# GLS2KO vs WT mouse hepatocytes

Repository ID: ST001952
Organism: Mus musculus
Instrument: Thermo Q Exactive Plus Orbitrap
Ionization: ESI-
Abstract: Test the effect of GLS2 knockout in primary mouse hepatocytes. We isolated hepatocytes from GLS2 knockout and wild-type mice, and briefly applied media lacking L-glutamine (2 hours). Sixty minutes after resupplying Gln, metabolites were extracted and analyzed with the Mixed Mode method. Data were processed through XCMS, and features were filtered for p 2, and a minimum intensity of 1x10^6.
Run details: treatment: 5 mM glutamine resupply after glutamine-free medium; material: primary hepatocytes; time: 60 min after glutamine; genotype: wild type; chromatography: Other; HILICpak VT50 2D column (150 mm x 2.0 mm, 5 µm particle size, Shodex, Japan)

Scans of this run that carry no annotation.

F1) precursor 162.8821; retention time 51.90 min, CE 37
ProductMz: 156.383,126.906,105.865,93.815,89.466,51.937,51.261
norm. int.: 14.5,100.0,13.3,14.1,14.4,13.4,14.7

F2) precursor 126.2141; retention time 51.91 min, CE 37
ProductMz: 126.217,112.901,94.368,54.977,52.824
norm. int.: 100.0,47.2,46.2,39.2,46.1

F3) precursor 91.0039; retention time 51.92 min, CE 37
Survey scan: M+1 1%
ProductMz: 84.605,71.251,62.853
norm. int.: 25.6,100.0,26.0

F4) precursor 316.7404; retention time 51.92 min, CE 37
ProductMz: 316.740,189.408,186.818,126.905,87.552,71.684,51.823
norm. int.: 100.0,1.7,1.5,27.2,1.4,6.4,1.4

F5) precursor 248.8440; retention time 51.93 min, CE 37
ProductMz: 248.843,126.905,98.949
norm. int.: 15.8,13.6,100.0

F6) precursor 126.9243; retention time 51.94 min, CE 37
ProductMz: 127.052,126.905
norm. int.: 0.6,100.0

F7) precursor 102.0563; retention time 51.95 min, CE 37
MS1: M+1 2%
ProductMz: 102.056,91.114
norm. int.: 100.0,47.1

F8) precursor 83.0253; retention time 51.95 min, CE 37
ProductMz: 83.025,71.116,58.595
norm. int.: 100.0,27.4,5.8

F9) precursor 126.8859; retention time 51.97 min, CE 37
ProductMz: 126.905
norm. int.: 100.0

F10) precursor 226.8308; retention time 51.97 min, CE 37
ProductMz: 226.831,126.905,99.926
norm. int.: 100.0,3.2,49.6

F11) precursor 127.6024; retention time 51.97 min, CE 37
ProductMz: 123.676,94.739,94.188,66.749,63.707,50.041
norm. int.: 93.1,90.0,88.7,85.1,90.2,100.0

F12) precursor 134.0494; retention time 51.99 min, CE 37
ProductMz: 134.048,107.036,92.025,67.083,59.910
norm. int.: 100.0,33.8,3.7,3.3,3.6

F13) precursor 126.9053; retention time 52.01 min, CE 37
ProductMz: 126.905
norm. int.: 100.0

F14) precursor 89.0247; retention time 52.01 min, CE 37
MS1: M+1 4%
ProductMz: 89.025,72.633,59.402,50.180
norm. int.: 100.0,82.9,51.6,50.6

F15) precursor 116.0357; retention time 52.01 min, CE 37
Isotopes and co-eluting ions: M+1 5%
ProductMz: 102.632,81.639,50.515
norm. int.: 100.0,92.6,88.9

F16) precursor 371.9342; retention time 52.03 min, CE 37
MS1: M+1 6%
ProductMz: 126.906
norm. int.: 100.0

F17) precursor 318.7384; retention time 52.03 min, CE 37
ProductMz: 318.739,217.883,126.905,104.209,97.389,70.872,70.867,70.222
norm. int.: 100.0,3.4,26.7,2.9,4.7,6.3,13.8,3.0

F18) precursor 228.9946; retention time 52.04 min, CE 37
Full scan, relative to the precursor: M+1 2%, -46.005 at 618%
ProductMz: 145.074,106.186,71.639,71.635,71.333,64.408
norm. int.: 24.5,29.3,100.0,37.5,24.0,27.9

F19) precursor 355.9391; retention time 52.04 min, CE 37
ProductMz: 313.589,305.122,227.559,145.315,126.905,61.406,54.912
norm. int.: 5.6,5.6,5.6,5.9,100.0,5.4,6.3

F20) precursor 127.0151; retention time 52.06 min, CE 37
ProductMz: 127.050,126.905
norm. int.: 0.6,100.0

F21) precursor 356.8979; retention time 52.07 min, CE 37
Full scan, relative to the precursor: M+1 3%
ProductMz: 126.905
norm. int.: 100.0

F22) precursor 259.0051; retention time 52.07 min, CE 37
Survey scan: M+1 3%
ProductMz: 182.989,171.829,112.986,95.000,76.884,75.009,52.018
norm. int.: 20.6,14.4,28.3,16.3,14.2,100.0,16.3

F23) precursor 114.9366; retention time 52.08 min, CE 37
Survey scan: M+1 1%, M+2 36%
ProductMz: 114.937,94.053,75.992,57.922
norm. int.: 100.0,2.1,2.1,2.2

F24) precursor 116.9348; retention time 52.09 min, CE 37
ProductMz: 116.935,99.927,73.877,73.030
norm. int.: 100.0,11.1,5.0,39.0

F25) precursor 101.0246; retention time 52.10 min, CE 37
ProductMz: 84.951
norm. int.: 100.0

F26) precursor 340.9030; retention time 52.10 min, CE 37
ProductMz: 317.857,134.048,126.906,75.449,73.473
norm. int.: 4.8,4.8,100.0,4.7,4.3

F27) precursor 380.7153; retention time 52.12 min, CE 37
ProductMz: 380.716,126.905
norm. int.: 11.2,100.0

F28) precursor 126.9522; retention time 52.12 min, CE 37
ProductMz: 127.049,126.905
norm. int.: 0.7,100.0

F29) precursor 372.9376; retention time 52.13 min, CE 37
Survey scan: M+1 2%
ProductMz: 126.905
norm. int.: 100.0

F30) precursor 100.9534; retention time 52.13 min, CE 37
ProductMz: 84.952
norm. int.: 100.0
